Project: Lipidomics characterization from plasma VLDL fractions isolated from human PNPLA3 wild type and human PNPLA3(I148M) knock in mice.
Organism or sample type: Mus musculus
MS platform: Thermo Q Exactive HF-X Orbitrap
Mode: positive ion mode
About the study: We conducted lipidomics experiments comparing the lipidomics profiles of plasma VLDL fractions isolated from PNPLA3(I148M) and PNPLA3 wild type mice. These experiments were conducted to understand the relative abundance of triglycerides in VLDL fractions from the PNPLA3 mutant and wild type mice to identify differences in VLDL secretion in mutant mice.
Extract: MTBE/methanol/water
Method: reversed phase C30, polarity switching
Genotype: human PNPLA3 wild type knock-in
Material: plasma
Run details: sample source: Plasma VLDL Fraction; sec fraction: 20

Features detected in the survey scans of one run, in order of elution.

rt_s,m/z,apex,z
1497,469.393,2.0e5,-
1497,378.321,1.9e5,-
1497,522.509,1.7e5,-
1497,267.143,1.7e5,-
1497,224.920,1.6e5,-
1497,419.315,1.6e5,-
1498,1070.057,5.1e5,-
1498,658.511,2.0e5,-
1498,475.393,1.8e5,-
1498,1078.166,1.7e5,-
1498,361.233,1.4e5,-
1498,325.260,1.4e5,-
1498,212.195,1.3e5,-
1498,938.010,3.2e5,-
1498,477.478,2.3e5,-
1498,668.618,2.1e5,-
1498,252.181,1.8e5,-
1498,408.333,1.6e5,-
1498,229.105,1.4e5,-
1498,739.705,1.4e5,-
1499,207.149,1.9e5,-
1499,235.192,1.7e5,-
1499,859.762,1.7e5,-
1499,420.332,1.4e5,-
1500,1154.154,2.6e5,-
1500,319.284,2.3e5,-
1500,430.364,1.7e5,-
1500,577.513,1.4e5,-
1500,321.203,1.2e5,-
1500,245.136,1.2e5,-
1501,986.891,3.8e5,-
1501,338.217,1.6e5,-
1501,293.172,1.6e5,-
1501,272.186,1.5e5,-
1501,228.146,1.3e5,-
1502,248.187,2.4e5,-
1503,283.080,3.8e5,-
1503,437.194,2.9e5,-
1503,494.477,1.7e5,-
1503,791.690,1.6e5,-
1503,969.997,1.5e5,-
1504,443.183,4.5e5,-
1504,320.256,2.3e5,-
1504,565.538,1.8e5,-
1505,270.142,2.5e5,-
1505,257.136,2.0e5,-
1505,547.289,1.7e5,-
1505,499.404,1.6e5,-
1505,343.224,2.3e5,-
1505,549.482,2.0e5,-
1505,288.130,1.8e5,-
1505,240.153,1.7e5,-
1505,694.690,1.6e5,-
1505,293.209,1.4e5,-
1505,874.787,1.3e5,-
1506,537.506,1.9e5,-
1506,224.921,1.8e5,-
1506,1096.110,1.7e5,-
1506,407.335,1.6e5,-
1506,593.569,1.4e5,-
1507,283.224,3.6e5,-
1507,266.148,2.1e5,-
1507,875.755,1.8e5,-
1507,775.694,1.6e5,-
1507,242.125,1.4e5,-
1508,313.117,2.7e5,-
1508,740.578,2.6e5,-
1508,542.427,2.2e5,-
1508,1100.094,1.9e5,-
1508,309.153,1.7e5,-
1508,561.572,1.5e5,-
1509,989.863,2.7e5,-
1509,287.147,2.6e5,-
1510,577.569,2.1e5,-
1510,432.238,2.1e5,-
1510,1182.185,1.9e5,-
1511,293.197,1.6e5,-
1511,476.307,1.5e5,-
1512,740.702,2.0e5,-
1512,1105.193,1.8e5,-
1512,659.604,2.7e5,-
1512,231.120,2.3e5,-
1512,668.618,2.0e5,-
1512,313.996,1.8e5,-
1512,430.364,1.5e5,-
1513,688.640,5.2e5,-
1513,211.097,1.8e5,-
1513,535.503,1.8e5,-
1513,453.398,1.7e5,-
1514,686.656,2.1e5,-
1514,341.157,2.0e5,-
1514,360.324,1.9e5,-
1514,669.629,1.8e5,-
1514,1071.940,1.8e5,-
1514,1044.033,1.8e5,-
1514,1183.186,1.7e5,-
1515,333.188,4.0e5,-
1515,815.718,1.5e5,-
1517,207.085,3.8e5,-
1517,265.127,2.8e5,-
1517,744.675,2.2e5,-
1517,425.287,2.2e5,-
1518,253.141,4.9e5,-
1518,341.266,4.7e5,-
1518,276.157,2.6e5,-
1518,261.196,2.2e5,-
1519,214.130,4.5e5,-
1519,385.292,3.5e5,-
1519,309.228,3.4e5,-
1519,281.159,2.9e5,-
1519,245.161,2.0e5,-
1519,291.254,2.0e5,-
1519,311.244,2.0e5,-
1519,241.096,6.0e5,-
1519,231.145,5.6e5,-
1519,457.277,3.3e5,-
1519,307.213,2.8e5,-
1519,271.176,2.6e5,-
1519,212.176,2.3e5,-
1519,311.208,2.2e5,-
1519,279.144,2.2e5,-
1519,343.246,2.1e5,-
1519,257.070,2.1e5,-
1520,261.131,5.9e5,-
1520,258.156,5.3e5,-
1520,260.135,5.2e5,-
1520,295.213,5.2e5,-
1520,295.249,5.1e5,-
1520,243.145,4.7e5,-
1520,361.233,4.6e5,-
1520,255.075,4.4e5,-
1520,244.140,4.3e5,-
1520,277.141,4.3e5,-
1520,240.108,3.9e5,-
1520,210.160,3.5e5,-
1520,282.117,3.2e5,-
1520,249.134,3.2e5,-
1520,297.229,2.9e5,-
1520,280.139,2.9e5,-
1520,293.270,2.9e5,-
1520,241.130,2.7e5,-
1520,297.192,2.7e5,-
1520,241.070,2.6e5,-
1520,255.145,2.5e5,-
1520,429.319,2.5e5,-
1520,330.188,2.4e5,-
1520,413.324,2.2e5,-
1520,257.114,2.2e5,-
1520,285.192,1.9e5,-
1520,321.265,1.9e5,-
1521,279.182,5.9e5,-
1521,349.234,5.9e5,-
1521,287.183,5.6e5,-
1521,243.182,5.5e5,-
1521,317.157,5.3e5,-
1521,362.926,5.3e5,-
1521,355.209,5.1e5,-
1521,254.124,5.0e5,-
1521,443.335,4.9e5,-
1521,269.197,4.8e5,-
1521,243.110,4.7e5,-
1521,270.156,4.4e5,-
1521,415.303,4.4e5,-
1521,233.078,4.2e5,-
1521,235.119,4.1e5,-
1521,231.135,4.1e5,-
1521,274.151,4.1e5,-
1521,296.133,3.8e5,-
1521,219.161,3.6e5,-
1521,267.144,3.6e5,-
1521,381.224,3.6e5,-
1521,277.202,3.5e5,-
1521,293.197,3.3e5,-
1521,369.225,3.2e5,-
1521,321.240,3.2e5,-
1521,256.140,3.2e5,-
1521,277.166,3.1e5,-
1521,218.126,3.1e5,-
1521,249.207,3.1e5,-
1521,317.194,3.0e5,-
1521,263.149,2.8e5,-
1521,238.130,2.7e5,-
1521,397.231,2.7e5,-
1521,324.178,2.7e5,-
1521,232.155,2.6e5,-
1521,342.188,2.5e5,-
1521,303.254,2.4e5,-
1521,343.209,2.4e5,-
1521,343.234,2.4e5,-
1521,291.181,2.3e5,-
1521,307.249,2.3e5,-
1521,224.922,2.3e5,-
1521,263.223,2.2e5,-
1521,275.186,1.8e5,-
1522,263.187,6.1e5,-
1522,282.156,5.8e5,-
1522,222.135,5.5e5,-
1522,268.177,5.3e5,-
1522,455.236,5.2e5,-
1522,425.226,5.1e5,-
1522,321.166,5.0e5,-
1522,430.914,4.9e5,-
1522,267.156,4.9e5,-
1522,319.224,4.9e5,-
1522,248.151,4.4e5,-
1522,367.245,4.4e5,-
1522,272.944,4.3e5,-
1522,205.020,4.2e5,-
1522,357.188,4.1e5,-
1522,228.146,4.0e5,-
1522,279.156,4.0e5,-
1522,395.215,4.0e5,-
1522,303.156,3.9e5,-
1522,441.220,3.8e5,-
1522,280.097,3.8e5,-
1522,280.176,3.7e5,-
1522,401.226,3.6e5,-
1522,399.210,3.3e5,-
1522,213.207,3.2e5,-
1522,250.130,3.1e5,-
1522,307.176,3.1e5,-
1522,291.193,3.0e5,-
1522,212.114,3.0e5,-
1522,261.171,3.0e5,-
1522,233.140,3.0e5,-
1522,276.145,2.9e5,-
1522,331.209,2.8e5,-
1522,278.197,2.8e5,-
1522,285.155,2.8e5,-
1522,305.197,2.7e5,-
1522,359.292,2.7e5,-
1522,262.050,2.7e5,-
1522,335.144,2.6e5,-
1522,348.178,2.6e5,-
1522,247.192,2.6e5,-
1522,265.141,2.6e5,-
1522,262.129,2.5e5,-
1522,282.192,2.5e5,-
1522,289.239,2.4e5,-
1522,273.131,2.4e5,-
1522,340.209,2.3e5,-
1522,391.245,2.3e5,-
1522,365.155,2.2e5,-
1522,379.208,2.2e5,-
1522,394.182,2.1e5,-
1522,286.151,2.1e5,-
1522,217.166,2.1e5,-
1522,379.245,2.0e5,-
1522,264.145,2.0e5,-
1522,272.135,1.9e5,-
1522,417.334,1.8e5,-
1523,427.241,6.3e5,-
1523,309.167,5.9e5,-
1523,429.221,5.6e5,-
1523,413.226,5.1e5,-
1523,257.161,5.1e5,-
1523,288.922,4.8e5,-
1523,252.182,4.5e5,-
1523,439.205,4.4e5,-
1523,382.183,4.2e5,-
1523,351.214,4.2e5,-
1523,307.150,4.1e5,-
1523,329.157,3.9e5,-
1523,467.236,3.7e5,-
1523,236.151,3.4e5,-
1523,266.161,3.4e5,-
1523,451.203,3.3e5,-
1523,220.119,3.2e5,-
1523,423.209,3.1e5,-
1523,319.188,3.1e5,-
1523,210.135,3.1e5,-
1523,349.210,3.1e5,-
1523,411.210,2.9e5,-
1523,266.124,2.9e5,-
1523,372.199,2.9e5,-
1523,347.219,2.9e5,-
1523,338.193,2.9e5,-
1523,283.151,2.8e5,-
1523,377.229,2.6e5,-
1523,370.183,2.6e5,-
1523,387.323,2.4e5,-
1523,373.307,2.4e5,-
1523,309.240,2.4e5,-
1523,291.218,2.2e5,-
1523,204.124,2.2e5,-
1523,363.214,2.1e5,-
1523,327.214,2.1e5,-
1523,393.236,2.1e5,-
1523,347.194,2.1e5,-
1523,284.172,2.0e5,-
1523,347.182,1.9e5,-
1524,453.221,5.8e5,-
1524,365.193,5.0e5,-
1524,279.193,4.7e5,-
1524,443.236,4.4e5,-
1524,295.957,4.4e5,-
1524,291.156,4.3e5,-
1524,368.204,4.2e5,-
1524,266.197,4.0e5,-
1524,356.204,3.8e5,-
1524,393.199,3.8e5,-
1524,412.318,3.8e5,-
1524,247.155,3.7e5,-
1524,403.318,3.7e5,-
1524,295.151,3.6e5,-
1524,354.188,3.6e5,-
1524,333.203,3.6e5,-
1524,220.935,3.2e5,-
1524,264.182,3.2e5,-
1524,305.245,3.0e5,-
1524,384.199,3.0e5,-
1524,437.225,3.0e5,-
1524,277.177,2.8e5,-
1524,349.161,2.8e5,-
1524,349.198,2.7e5,-
1524,336.178,2.7e5,-
1524,308.183,2.7e5,-
1524,423.247,2.6e5,-
1524,350.193,2.6e5,-
1524,322.198,2.5e5,-
1524,392.994,2.4e5,-
1524,362.193,2.2e5,-
1524,276.182,2.1e5,-
1524,265.133,2.0e5,-
1524,227.223,1.9e5,-
1524,296.208,1.9e5,-
1525,249.155,5.9e5,-
1525,275.117,4.0e5,-
1525,409.231,3.9e5,-
1525,352.209,3.6e5,-
1525,305.172,3.4e5,-
1525,381.236,3.2e5,-
1525,237.207,3.2e5,-
1525,263.161,3.1e5,-
1525,345.240,3.1e5,-
1525,232.120,2.8e5,-
1525,205.075,2.7e5,-
1525,281.208,2.7e5,-
1525,251.162,2.7e5,-
1525,243.019,2.6e5,-
1525,365.229,2.5e5,-
1525,335.182,2.5e5,-
1525,250.166,2.4e5,-
1525,421.231,2.3e5,-
1526,210.173,6.2e5,-
1526,235.192,5.2e5,-
1526,269.234,4.9e5,-
1526,339.250,2.7e5,-
1526,273.086,2.7e5,-
1526,216.146,2.4e5,-
1526,366.188,2.4e5,-
1526,271.213,2.2e5,-
1526,259.070,1.5e5,-
1526,347.230,5.7e5,-
1526,211.093,5.6e5,-
1526,242.198,4.4e5,-
1526,242.172,3.8e5,-
1526,301.223,3.6e5,-
1526,307.224,3.3e5,-
1526,305.208,3.3e5,-
1526,351.250,3.2e5,-
1526,230.186,3.1e5,-
1526,289.116,3.0e5,-
1526,233.176,2.8e5,-
1526,366.225,2.4e5,-
1526,317.245,2.4e5,-
1526,247.104,2.1e5,-
1526,289.202,2.0e5,-
1526,299.208,1.9e5,-
1526,257.197,1.9e5,-
1526,268.213,1.6e5,-
1526,291.167,1.6e5,-
1527,229.166,4.2e5,-
1527,347.255,3.6e5,-
1527,201.171,2.9e5,-
1527,256.087,2.8e5,-
1527,251.198,2.0e5,-
1527,251.125,1.7e5,-
1527,294.228,1.5e5,-
1527,292.213,1.3e5,-
1528,331.224,3.3e5,-
1528,325.235,2.6e5,-
1529,398.303,4.9e5,-
1529,240.182,3.1e5,-
1529,234.135,2.8e5,-
1529,349.271,2.7e5,-
1529,220.156,2.0e5,-
1529,219.145,1.6e5,-
1529,257.114,1.6e5,-
1529,317.183,1.6e5,-
1529,287.208,1.2e5,-
1530,314.152,4.2e5,-
1530,316.151,3.1e5,-
1530,334.243,2.0e5,-
1530,231.181,1.6e5,-
1530,307.213,1.3e5,-
1530,241.177,1.3e5,-
1530,311.255,1.3e5,-
1530,336.259,1.2e5,-
1531,293.208,4.9e5,-
